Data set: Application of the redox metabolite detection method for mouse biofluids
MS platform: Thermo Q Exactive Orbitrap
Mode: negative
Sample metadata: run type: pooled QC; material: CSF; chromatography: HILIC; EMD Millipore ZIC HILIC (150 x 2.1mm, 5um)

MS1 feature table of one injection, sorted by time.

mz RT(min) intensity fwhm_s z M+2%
121.030 11.23 3.0e5 48 - -
128.997 11.23 1.4e5 20 - -
93.035 11.23 1.2e5 101 - -
140.978 11.23 1.2e5 35 - -
129.056 11.23 8.4e4 253 - -
93.019 11.23 3.1e4 13 - -
101.024 11.26 8.7e4 26 - -
174.955 11.30 4.7e4 147 - -
128.035 11.34 1.6e5 26 - -
115.040 11.34 1.1e5 101 - -
140.966 11.34 7.1e4 221 - -
118.999 11.34 4.0e4 15 - -
107.051 11.34 2.7e4 105 - -
159.103 11.34 2.5e4 28 - -
110.025 11.37 1.2e5 105 - -
163.113 11.37 3.2e4 28 - -
93.019 11.37 3.2e4 18 - -
199.098 11.37 2.9e4 94 - -
234.158 11.37 2.4e4 13 - -
364.992 11.41 2.9e4 5 - -
426.938 11.41 2.7e4 6 - -
360.889 11.41 2.3e4 16 - -
95.980 11.45 1.2e5 53 - -
220.937 11.45 4.0e4 13 - -
117.056 11.45 2.9e4 15 - -
166.023 11.45 2.8e4 46 - -
100.986 11.48 2.0e5 9 - -
151.041 11.48 1.2e5 94 - -
122.968 11.48 1.2e5 39 - -
176.029 11.52 1.7e5 15 - -
145.015 11.52 9.7e4 70 - -
158.977 11.52 2.6e4 94 - -
88.988 11.56 2.0e5 9 - -
129.056 11.56 7.9e4 74 - -
150.962 11.56 3.2e4 9 - -
194.083 11.56 3.0e4 96 - -
127.004 11.56 2.2e4 66 - -
89.025 11.59 2.5e5 13 - -
117.020 11.59 1.3e5 39 - -
101.025 11.59 8.3e4 39 - -
